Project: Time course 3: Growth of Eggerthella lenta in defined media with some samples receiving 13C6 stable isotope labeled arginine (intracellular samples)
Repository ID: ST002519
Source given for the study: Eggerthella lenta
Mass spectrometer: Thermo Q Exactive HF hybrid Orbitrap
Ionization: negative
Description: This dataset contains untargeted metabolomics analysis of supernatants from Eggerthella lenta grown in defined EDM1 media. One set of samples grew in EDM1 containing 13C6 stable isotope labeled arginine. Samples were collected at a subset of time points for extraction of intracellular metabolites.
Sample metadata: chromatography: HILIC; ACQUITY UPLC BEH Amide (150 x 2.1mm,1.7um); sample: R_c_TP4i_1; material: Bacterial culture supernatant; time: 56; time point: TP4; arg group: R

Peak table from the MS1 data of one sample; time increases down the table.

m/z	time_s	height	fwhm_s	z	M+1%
234.8561	126	4.1e4	9	-	-
243.8265	126	4.0e4	8	-	-
214.8204	126	3.8e4	6	-	-
205.9234	126	3.5e4	11	-	-
368.8578	126	3.1e4	19	-	-
256.8934	126	2.7e4	18	-	-
188.9041	126	2.1e4	12	-	-
223.9120	126	2.0e4	9	-	-
358.8269	126	1.9e4	6	-	-
184.9150	126	1.7e4	21	-	-
195.8559	126	1.5e4	9	-	-
290.9011	126	1.4e4	10	-	-
101.9250	126	1.4e4	7	-	-
370.8522	126	1.3e4	9	-	-
212.0171	127	2.6e4	19	-	-
314.8178	127	1.7e4	11	-	-
214.9409	128	2.3e4	7	-	-
182.9887	128	1.6e4	57	-	-
173.0820	128	1.5e4	18	-	-
216.8175	128	1.4e4	7	-	-
384.8466	128	1.2e4	43	-	-
353.8492	128	3.6e4	57	-	-
219.9301	128	2.4e4	12	-	-
112.9878	128	2.3e4	7	-	-
299.8663	128	2.0e4	26	-	-
367.8581	128	1.9e4	19	-	-
138.0196	128	1.4e4	12	-	-
220.9268	128	1.2e4	8	-	-
352.8815	128	1.2e4	34	-	-
113.0244	128	1.1e4	42	-	-
165.0012	128	1.1e4	16	-	-
214.0813	128	1.0e4	9	-	-
172.9580	128	9.8e3	7	-	-
156.9635	129	3.3e4	5	-	-
190.9760	129	3.2e4	13	-	-
146.9705	129	2.3e4	35	-	-
403.8318	129	2.2e4	11	-	-
241.8343	129	1.6e4	5	-	-
190.9180	129	1.5e4	9	-	-
357.8271	129	1.4e4	15	-	-
102.9332	129	1.2e4	25	-	-
302.8989	130	2.0e4	28	-	-
101.9411	130	1.2e4	20	-	-
337.8623	130	1.0e4	14	-	-
348.8595	132	3.3e4	16	-	-
231.8651	132	2.2e4	18	-	-
340.8547	132	1.3e4	53	-	-
122.0248	132	1.2e4	44	-	-
143.9520	132	1.1e4	13	-	-
385.8335	132	1.5e4	10	-	-
281.9502	132	1.3e4	10	-	-
335.8622	132	1.2e4	4	-	-
210.8842	132	1.2e4	27	-	-
219.8627	132	1.1e4	8	-	-
178.0510	132	1.1e4	8	-	-
242.1765	132	9.8e3	13	-	-
171.9470	133	2.0e4	4	-	-
187.8888	133	1.3e4	31	-	-
352.8533	133	1.0e4	9	-	-
68.0142	134	3.9e4	242	-	-
188.9494	134	1.9e4	4	-	-
145.0143	134	1.6e4	6	-	-
267.8747	134	1.5e4	16	-	-
157.0507	134	1.5e4	13	-	-
319.8275	134	1.2e4	26	-	-
150.9162	134	1.1e4	28	-	-
186.8643	134	1.1e4	7	-	-
83.0252	134	1.0e4	8	-	-
112.0041	134	1.0e4	11	-	-
261.8134	134	9.8e3	5	-	-
190.8791	134	3.2e4	33	-	-
255.9899	134	2.0e4	9	-	-
187.9290	134	1.6e4	12	-	-
190.9192	134	1.6e4	19	-	-
203.0927	134	1.4e4	10	-	-
484.7913	134	1.2e4	41	-	-
143.0543	134	1.0e4	39	-	-
267.8482	135	5.2e4	35	-	-
221.8426	135	4.6e4	28	-	-
118.9269	135	1.8e4	54	-	-
333.8388	135	1.2e4	17	-	-
155.8971	135	1.2e4	29	-	-
279.8569	135	1.2e4	9	-	-
192.9109	135	1.2e4	34	-	-
269.8451	135	1.1e4	32	-	-
200.0930	136	4.5e4	5	-	-
157.9313	136	1.8e4	18	-	-
326.8304	136	1.6e4	26	-	-
482.7899	136	1.5e4	15	-	-
146.9453	136	1.4e4	19	-	-
171.0663	136	1.2e4	32	-	-
199.0283	136	1.1e4	8	-	-
378.8114	136	1.0e4	5	-	-
160.9356	137	1.1e4	10	-	-
192.9002	137	1.1e4	20	-	-
193.0701	138	1.1e4	8	-	-
230.9408	140	1.1e4	4	-	-
331.9330	140	1.0e4	7	-	-
349.8676	140	8.6e4	47	1	19
265.8510	140	8.3e4	40	-	-
112.9646	140	2.9e4	6	-	-
190.8825	140	2.7e4	15	-	-
113.0085	140	2.6e4	3	-	-
146.9726	140	2.2e4	19	-	-
146.9075	140	2.1e4	6	-	-
223.9086	140	1.9e4	25	-	-
212.0211	140	1.8e4	9	-	-
231.9993	140	1.8e4	14	-	-
207.0512	140	1.4e4	19	-	-
127.8702	140	1.4e4	6	-	-
112.9807	140	1.3e4	7	-	-
215.0050	140	1.3e4	7	-	-
147.9269	140	1.2e4	16	-	-
189.9404	140	1.0e4	35	-	-
467.8031	140	1.0e4	21	-	-
130.0510	141	9.5e4	5	-	-
205.8399	141	4.2e4	21	-	-
153.9000	141	3.4e4	35	-	-
231.8702	141	2.3e4	17	-	-
100.9535	141	2.0e4	23	-	-
376.8130	141	1.9e4	14	-	-
297.8694	141	1.8e4	28	-	-
183.0333	141	1.8e4	10	-	-
334.8638	141	1.7e4	28	-	-
360.8814	141	1.4e4	17	-	-
217.1082	142	2.0e4	7	-	-
231.9183	142	1.4e4	36	-	-
364.8738	142	1.3e4	28	-	-
335.8623	142	1.2e4	55	-	-
157.8720	142	1.1e4	13	-	-
136.0404	142	1.1e4	17	-	-
223.8395	142	1.1e4	17	-	-
175.9813	142	1.1e4	13	-	-
260.9164	142	9.9e3	7	-	-
113.0073	143	3.1e4	17	-	-
265.0931	143	3.7e4	5	-	-
219.0875	144	6.8e4	6	-	-
391.8717	146	1.3e4	28	-	-
61.9976	147	3.3e4	4	-	-
321.9040	147	1.8e4	11	-	-
271.9216	147	1.6e4	10	-	-
277.8770	147	1.5e4	28	-	-
354.0319	147	1.4e4	37	-	-
242.8997	147	1.2e4	25	-	-
385.8739	147	1.2e4	23	-	-
306.8592	147	1.1e4	5	-	-
102.9569	147	1.1e4	5	-	-
330.8077	147	1.1e4	22	-	-
206.9218	147	1.0e4	24	-	-
187.0613	147	6.6e4	4	-	-
239.0597	147	6.2e4	7	-	-
140.9861	147	5.4e4	16	-	-
147.0663	147	2.0e4	6	-	-
294.8308	147	1.4e4	18	-	-
187.0977	147	1.3e4	11	-	-
261.8135	147	1.3e4	15	-	-
212.0635	147	1.3e4	15	-	-
101.9519	147	1.3e4	47	-	-
187.8150	147	1.2e4	11	-	-
128.9330	147	1.1e4	6	-	-
264.8889	147	1.1e4	10	-	-
115.8985	147	1.0e4	11	-	-
172.8679	148	2.4e4	40	-	-
190.9795	148	2.0e4	7	-	-
231.9997	148	1.6e4	6	-	-
112.9810	148	1.4e4	14	-	-
304.8620	148	1.2e4	15	-	-
359.8777	148	1.2e4	11	-	-
126.9359	148	1.0e4	10	-	-
61.9873	149	2.6e4	10	-	-
210.8675	149	1.0e4	27	-	-
289.1297	149	1.5e4	5	-	-
390.8380	149	1.2e4	20	-	-
235.9086	149	1.1e4	18	-	-
223.8395	149	1.1e4	6	-	-
339.8387	150	4.5e4	143	-	-
190.9383	150	1.6e4	10	-	-
258.8192	150	1.4e4	31	-	-
300.9203	150	1.4e4	34	-	-
347.8723	150	1.4e4	20	-	-
288.9125	150	1.2e4	5	-	-
116.9961	150	9.9e3	75	-	-
156.0303	150	9.8e3	39	-	-
275.8800	151	4.2e4	31	-	-
227.8946	151	1.9e4	32	-	-
256.8222	151	1.6e4	12	-	-
248.8873	151	1.4e4	15	-	-
417.8548	151	1.3e4	46	-	-
357.8807	151	1.2e4	30	-	-
146.9454	151	1.1e4	6	-	-
372.8083	151	1.1e4	23	-	-
180.9732	151	1.0e4	5	-	-
166.8917	151	1.0e4	3	-	-
85.9997	152	1.0e5	65	-	-
315.8336	152	5.6e4	31	1	16
190.8587	152	1.6e4	28	-	-
235.9934	152	1.1e4	17	-	-
386.8417	153	6.3e4	67	1	17
261.8927	153	4.2e4	29	-	-
340.8364	153	3.0e4	42	-	-
